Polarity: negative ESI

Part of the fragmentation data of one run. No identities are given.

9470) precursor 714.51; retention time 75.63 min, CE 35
n,m/z (Th),Int.
1,255.19,33
2,256.25,3
3,277.20,22
4,279.15,100
5,280.16,21
6,452.15,15
7,699.53,7

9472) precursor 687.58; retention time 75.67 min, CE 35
n,m/z (Th),Int.
1,641.49,100
2,642.57,22

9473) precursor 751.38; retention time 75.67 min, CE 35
n,m/z (Th),Int.
1,466.95,8
2,550.71,10
3,579.02,33
4,580.04,7
5,620.91,100
6,621.95,27
7,662.95,78
8,664.01,24
9,705.05,18
10,706.03,7

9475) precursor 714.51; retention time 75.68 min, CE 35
n,m/z (Th),Int.
1,255.27,43
2,256.26,4
3,277.21,27
4,278.24,11
5,279.20,100
6,280.28,15
7,452.27,21
8,453.19,4
9,669.61,4
10,699.60,5

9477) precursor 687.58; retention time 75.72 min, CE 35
n,m/z (Th),Int.
1,641.51,100
2,642.53,27

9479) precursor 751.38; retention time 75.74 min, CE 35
n,m/z (Th),Int.
1,466.90,7
2,509.91,6
3,578.94,20
4,620.96,59
5,621.85,21
6,662.97,100
7,663.97,22
8,704.98,22
9,705.86,17
10,706.50,10

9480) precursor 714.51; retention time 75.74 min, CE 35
n,m/z (Th),Int.
1,255.17,29
2,256.19,6
3,277.21,25
4,278.37,12
5,279.21,100
6,280.28,15
7,452.17,21
8,699.15,3

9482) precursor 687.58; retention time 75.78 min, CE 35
n,m/z (Th),Int.
1,641.51,100
2,642.52,28

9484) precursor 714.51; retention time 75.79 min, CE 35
n,m/z (Th),Int.
1,255.17,35
2,256.23,3
3,277.20,24
4,278.32,9
5,279.19,100
6,280.18,14
7,434.20,3
8,452.13,20
9,453.31,4

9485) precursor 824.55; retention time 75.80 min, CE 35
n,m/z (Th),Int.
1,764.29,100
2,765.26,38
3,776.43,4

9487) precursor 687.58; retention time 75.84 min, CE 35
n,m/z (Th),Int.
1,641.47,100
2,642.53,25

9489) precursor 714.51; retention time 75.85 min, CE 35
n,m/z (Th),Int.
1,255.15,42
2,256.17,9
3,277.30,24
4,278.34,9
5,279.16,100
6,280.23,19
7,452.34,17
8,453.20,4
9,461.32,3
10,699.74,10

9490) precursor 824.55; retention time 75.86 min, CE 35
n,m/z (Th),Int.
1,764.29,100
2,765.33,33

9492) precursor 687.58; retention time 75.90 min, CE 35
n,m/z (Th),Int.
1,641.48,100
2,642.61,22

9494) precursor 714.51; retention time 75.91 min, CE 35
n,m/z (Th),Int.
1,255.16,38
2,256.19,6
3,277.12,31
4,278.27,10
5,279.15,100
6,280.13,17
7,452.23,24
8,453.17,4
9,699.53,4

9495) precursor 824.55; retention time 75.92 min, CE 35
n,m/z (Th),Int.
1,764.30,100
2,765.39,27
3,776.54,4

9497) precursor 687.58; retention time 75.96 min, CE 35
n,m/z (Th),Int.
1,641.52,100
2,642.50,26

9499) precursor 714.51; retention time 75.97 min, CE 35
n,m/z (Th),Int.
1,255.15,26
2,256.24,8
3,277.11,32
4,278.13,5
5,279.15,100
6,280.21,12
7,452.26,21
8,453.28,5
9,699.59,8

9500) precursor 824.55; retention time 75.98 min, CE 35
n,m/z (Th),Int.
1,764.30,100
2,765.39,34
3,776.97,3

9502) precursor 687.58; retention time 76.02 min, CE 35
n,m/z (Th),Int.
1,641.56,100
2,642.60,26

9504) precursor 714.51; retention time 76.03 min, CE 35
n,m/z (Th),Int.
1,255.18,49
2,256.09,3
3,277.13,35
4,278.22,12
5,279.17,100
6,280.32,17
7,452.20,23
8,453.29,4
9,461.16,3
10,699.39,8

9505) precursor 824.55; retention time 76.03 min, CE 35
n,m/z (Th),Int.
1,764.27,100
2,765.30,30

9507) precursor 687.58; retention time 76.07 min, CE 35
n,m/z (Th),Int.
1,641.49,100
2,642.61,27

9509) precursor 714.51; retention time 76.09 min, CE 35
n,m/z (Th),Int.
1,255.26,35
2,256.28,4
3,277.24,35
4,278.25,9
5,279.15,100
6,280.22,15
7,452.15,24
8,453.29,4
9,476.03,5
10,699.69,8

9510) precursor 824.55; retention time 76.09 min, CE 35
n,m/z (Th),Int.
1,764.27,100
2,765.41,41

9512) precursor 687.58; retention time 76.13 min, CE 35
n,m/z (Th),Int.
1,641.48,100
2,642.61,24

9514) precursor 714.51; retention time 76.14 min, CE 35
n,m/z (Th),Int.
1,255.19,35
2,256.30,5
3,277.21,31
4,278.15,6
5,279.18,100
6,280.22,13
7,452.12,22
8,453.12,4

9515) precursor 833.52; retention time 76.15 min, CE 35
n,m/z (Th),Int.
1,241.03,15
2,255.19,45
3,279.41,11
4,297.08,17
5,391.04,69
6,413.18,11
7,553.16,100
8,554.25,28
9,571.28,14
10,577.17,30

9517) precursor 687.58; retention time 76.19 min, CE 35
n,m/z (Th),Int.
1,641.48,100
2,642.61,30

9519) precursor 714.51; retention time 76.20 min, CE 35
n,m/z (Th),Int.
1,255.20,42
2,256.32,6
3,277.13,34
4,278.47,10
5,279.17,100
6,280.23,14
7,452.17,21
8,453.26,4
9,461.24,5
10,699.35,5

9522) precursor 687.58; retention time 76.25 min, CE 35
n,m/z (Th),Int.
1,641.51,100
2,642.53,29

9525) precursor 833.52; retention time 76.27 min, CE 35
n,m/z (Th),Int.
1,240.96,10
2,255.28,31
3,279.08,15
4,391.14,34
5,553.22,100
6,554.29,30
7,571.24,11
8,577.42,14
9,578.25,9
10,599.45,10

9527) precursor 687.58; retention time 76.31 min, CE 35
n,m/z (Th),Int.
1,641.54,100
2,642.64,23

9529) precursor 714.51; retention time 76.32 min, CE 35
n,m/z (Th),Int.
1,255.20,40
2,256.36,5
3,277.18,40
4,278.25,9
5,279.19,100
6,280.21,13
7,452.27,25
8,453.31,4
9,699.49,7

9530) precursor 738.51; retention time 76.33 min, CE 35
n,m/z (Th),Int.
1,279.16,100
2,280.24,10
3,476.28,16
4,477.29,4
5,669.32,5
6,670.94,5

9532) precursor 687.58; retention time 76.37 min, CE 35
n,m/z (Th),Int.
1,641.50,100
2,642.59,33

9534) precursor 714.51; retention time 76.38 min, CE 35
n,m/z (Th),Int.
1,255.14,35
2,256.23,4
3,277.25,43
4,278.29,16
5,279.22,100
6,280.24,14
7,452.25,33
8,453.36,7
9,667.43,3
10,699.43,7

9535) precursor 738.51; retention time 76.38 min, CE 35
n,m/z (Th),Int.
1,278.71,8
2,279.34,100
3,280.35,9
4,476.25,17
5,668.85,5

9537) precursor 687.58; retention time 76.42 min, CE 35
n,m/z (Th),Int.
1,641.49,100
2,642.51,29

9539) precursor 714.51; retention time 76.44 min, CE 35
n,m/z (Th),Int.
1,255.15,42
2,256.22,5
3,277.21,37
4,279.18,100
5,280.18,18
6,452.24,21
7,668.11,5
8,669.73,4
9,699.65,4

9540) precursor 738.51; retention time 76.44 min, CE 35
n,m/z (Th),Int.
1,276.92,3
2,279.17,100
3,280.20,19
4,458.18,5
5,476.18,17

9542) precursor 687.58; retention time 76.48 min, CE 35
n,m/z (Th),Int.
1,641.46,100
2,642.58,31

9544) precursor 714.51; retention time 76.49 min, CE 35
n,m/z (Th),Int.
1,255.29,40
2,256.33,7
3,277.24,36
4,278.20,9
5,279.18,100
6,280.24,18
7,452.15,20
8,453.35,5
9,667.11,3
10,699.56,7

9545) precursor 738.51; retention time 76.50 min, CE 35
n,m/z (Th),Int.
1,279.11,100
2,280.22,9
3,476.12,18

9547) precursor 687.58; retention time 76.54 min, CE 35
n,m/z (Th),Int.
1,641.49,100
2,642.48,26

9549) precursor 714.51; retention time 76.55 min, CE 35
n,m/z (Th),Int.
1,255.20,46
2,256.23,7
3,277.10,34
4,278.52,18
5,279.18,100
6,280.32,15
7,452.26,27
8,453.37,5
9,699.56,15

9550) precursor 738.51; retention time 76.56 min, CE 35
n,m/z (Th),Int.
1,279.11,100
2,280.18,10
3,476.16,18
4,477.33,3
5,671.39,3

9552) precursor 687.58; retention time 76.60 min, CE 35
n,m/z (Th),Int.
1,641.53,100
2,642.58,29

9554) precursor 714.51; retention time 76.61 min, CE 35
n,m/z (Th),Int.
1,255.27,53
2,256.30,6
3,277.31,36
4,278.37,13
5,279.20,100
6,280.21,24
7,452.23,27
8,453.37,3
9,699.52,7

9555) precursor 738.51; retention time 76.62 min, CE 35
n,m/z (Th),Int.
1,279.18,100
2,280.16,14
3,476.28,14
4,477.30,3

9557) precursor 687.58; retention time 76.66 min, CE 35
n,m/z (Th),Int.
1,641.53,100
2,642.54,25

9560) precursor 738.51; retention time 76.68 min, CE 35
n,m/z (Th),Int.
1,279.18,100
2,280.23,12
3,476.36,15
4,477.25,3
5,669.27,7

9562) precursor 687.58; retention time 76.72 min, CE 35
n,m/z (Th),Int.
1,641.53,100
2,642.54,28

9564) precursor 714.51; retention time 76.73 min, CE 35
n,m/z (Th),Int.
1,255.28,43
2,256.24,4
3,277.15,48
4,278.28,16
5,279.13,100
6,280.30,12
7,452.29,25
8,453.24,5
9,669.60,5
10,699.52,8

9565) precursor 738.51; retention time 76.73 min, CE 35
n,m/z (Th),Int.
1,279.19,100
2,280.25,19
3,458.19,4
4,476.12,14
5,670.06,4

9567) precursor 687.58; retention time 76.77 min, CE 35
n,m/z (Th),Int.
1,641.53,100
2,642.60,24

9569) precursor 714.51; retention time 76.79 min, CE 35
n,m/z (Th),Int.
1,255.21,46
2,256.24,6
3,277.09,33
4,278.19,9
5,279.23,100
6,280.32,13
7,452.34,25
8,461.29,4
9,569.36,4
10,669.30,4

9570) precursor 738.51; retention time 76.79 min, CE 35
n,m/z (Th),Int.
1,277.17,4
2,279.28,100
3,280.37,19
4,458.33,3
5,476.18,18
6,477.25,4

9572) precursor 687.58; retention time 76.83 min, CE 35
n,m/z (Th),Int.
1,641.53,100
2,642.52,25

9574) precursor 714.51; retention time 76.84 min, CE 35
n,m/z (Th),Int.
1,255.32,37
2,256.35,5
3,277.23,39
4,278.29,10
5,279.22,100
6,280.29,18
7,452.22,18
8,453.32,4
9,667.20,3
10,699.68,10

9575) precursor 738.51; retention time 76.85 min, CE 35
n,m/z (Th),Int.
1,277.21,4
2,279.22,100
3,280.20,17
4,458.15,4
5,476.22,10
6,669.14,4

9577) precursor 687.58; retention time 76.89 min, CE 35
n,m/z (Th),Int.
1,641.56,100
2,642.60,26

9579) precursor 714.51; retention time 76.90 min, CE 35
n,m/z (Th),Int.
1,255.19,45
2,256.00,6
3,277.19,43
4,278.14,9
5,279.19,100
6,280.19,15
7,452.27,17
8,453.39,4
9,551.40,4
10,699.46,7

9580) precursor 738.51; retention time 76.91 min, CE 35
n,m/z (Th),Int.
1,279.26,100
2,280.31,12
3,475.68,4
4,476.32,14
5,477.25,5
6,669.28,8

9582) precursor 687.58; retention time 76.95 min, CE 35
n,m/z (Th),Int.
1,641.48,100
2,642.48,22

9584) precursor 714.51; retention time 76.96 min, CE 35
n,m/z (Th),Int.
1,255.27,44
2,256.41,7
3,277.18,74
4,278.60,18
5,279.24,100
6,280.23,24
7,452.20,30
8,453.15,7
9,461.28,5
10,699.57,19

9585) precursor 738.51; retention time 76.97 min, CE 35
n,m/z (Th),Int.
1,279.20,100
2,280.29,13
3,476.20,20

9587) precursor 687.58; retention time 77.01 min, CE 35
n,m/z (Th),Int.
1,641.53,100
2,642.50,24

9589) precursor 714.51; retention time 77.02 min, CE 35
n,m/z (Th),Int.
1,255.22,51
2,277.15,37
3,278.22,12
4,279.19,100
5,280.35,14
6,452.18,21
7,453.26,6
8,532.46,7
9,667.47,5
10,699.58,5

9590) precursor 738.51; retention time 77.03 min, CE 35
n,m/z (Th),Int.
1,279.16,100
2,280.28,20
3,476.14,19

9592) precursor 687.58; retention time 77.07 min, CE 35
n,m/z (Th),Int.
1,641.47,100
2,642.60,26

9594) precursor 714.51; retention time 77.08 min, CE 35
n,m/z (Th),Int.
1,255.18,42
2,256.30,10
3,277.14,39
4,278.20,11
5,279.27,100
6,280.28,15
7,452.15,23
8,532.59,5
9,550.50,6
10,699.46,6

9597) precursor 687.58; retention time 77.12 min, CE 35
n,m/z (Th),Int.
1,641.50,100
2,642.49,25

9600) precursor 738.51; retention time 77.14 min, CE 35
n,m/z (Th),Int.
1,279.20,100
2,280.29,14
3,476.20,14
4,477.22,4
5,485.18,3
6,625.24,3
7,669.09,4

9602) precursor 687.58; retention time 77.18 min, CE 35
n,m/z (Th),Int.
1,641.56,100
2,642.56,27

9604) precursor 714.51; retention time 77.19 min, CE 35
n,m/z (Th),Int.
1,255.20,40
2,277.09,50
3,278.28,11
4,279.16,100
5,280.18,16
6,452.18,31
7,532.39,17
8,533.35,10
9,550.50,10
10,699.66,8

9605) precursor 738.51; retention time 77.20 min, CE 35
n,m/z (Th),Int.
1,279.24,100
2,280.20,11
3,458.08,4
4,476.27,10
5,690.99,6

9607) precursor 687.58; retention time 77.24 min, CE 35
n,m/z (Th),Int.
1,641.44,100
2,642.52,22

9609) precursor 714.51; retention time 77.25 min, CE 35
n,m/z (Th),Int.
1,255.20,54
2,277.16,48
3,278.40,10
4,279.29,100
5,280.28,16
6,452.26,25
7,532.33,14
8,533.40,9
9,550.39,14
10,699.44,8

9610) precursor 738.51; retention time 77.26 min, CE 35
n,m/z (Th),Int.
1,279.25,100
2,280.21,20
3,476.25,23
4,509.01,3
5,607.02,5
6,675.94,3
7,691.02,55
8,692.18,13
9,693.31,4

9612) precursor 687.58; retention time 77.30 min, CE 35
n,m/z (Th),Int.
1,641.46,100
2,642.49,23

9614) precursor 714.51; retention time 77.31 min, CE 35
n,m/z (Th),Int.
1,255.24,32
2,256.33,8
3,277.23,49
4,278.15,12
5,279.16,100
6,280.17,14
7,452.32,16
8,532.26,30
9,533.33,14
10,550.46,15

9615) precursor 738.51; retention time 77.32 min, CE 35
n,m/z (Th),Int.
1,279.25,83
2,280.25,15
3,476.16,14
4,477.33,7
5,509.01,7
6,606.88,11
7,669.05,5
8,690.96,100
9,692.05,31
10,693.03,7

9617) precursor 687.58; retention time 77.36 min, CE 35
n,m/z (Th),Int.
1,641.53,100
2,642.63,24

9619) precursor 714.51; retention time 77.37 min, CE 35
n,m/z (Th),Int.
1,255.16,46
2,277.12,54
3,278.36,13
4,279.19,100
5,280.10,15
6,452.17,27
7,532.39,39
8,533.36,17
9,550.44,15
10,551.37,17

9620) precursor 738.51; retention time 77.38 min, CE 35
n,m/z (Th),Int.
1,279.18,67
2,280.23,12
3,476.26,12
4,508.74,4
5,606.79,11
6,608.13,3
7,690.88,100
8,691.87,33

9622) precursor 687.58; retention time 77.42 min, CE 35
n,m/z (Th),Int.
1,641.49,100
2,642.53,23

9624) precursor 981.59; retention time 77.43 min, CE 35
n,m/z (Th),Int.
1,656.95,9
2,935.09,100

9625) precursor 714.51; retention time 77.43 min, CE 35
n,m/z (Th),Int.
1,255.20,49
2,277.15,51
3,278.07,12
4,279.23,100
5,280.24,17
6,452.10,28
7,532.33,52
8,533.53,25
9,550.27,13
10,551.35,15

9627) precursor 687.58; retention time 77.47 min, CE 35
n,m/z (Th),Int.
1,641.53,100
2,642.50,21

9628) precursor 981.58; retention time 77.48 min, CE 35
n,m/z (Th),Int.
1,657.07,10
2,675.15,3
3,935.04,100

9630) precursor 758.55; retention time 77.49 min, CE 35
n,m/z (Th),Int.
1,712.39,100

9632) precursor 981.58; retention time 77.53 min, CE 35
n,m/z (Th),Int.
1,657.11,8
2,935.09,100

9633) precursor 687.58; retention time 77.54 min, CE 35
n,m/z (Th),Int.
1,641.46,100
2,642.51,27

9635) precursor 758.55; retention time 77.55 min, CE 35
n,m/z (Th),Int.
1,712.29,100

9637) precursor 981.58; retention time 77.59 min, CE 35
n,m/z (Th),Int.
1,657.12,8
2,935.00,100

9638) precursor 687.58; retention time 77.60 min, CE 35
n,m/z (Th),Int.
1,641.53,100
2,642.50,21

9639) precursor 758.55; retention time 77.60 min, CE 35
n,m/z (Th),Int.
1,712.31,100

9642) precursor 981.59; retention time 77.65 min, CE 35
n,m/z (Th),Int.
1,657.04,11
2,935.07,100

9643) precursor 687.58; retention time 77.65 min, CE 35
n,m/z (Th),Int.
1,641.49,100
2,642.49,25
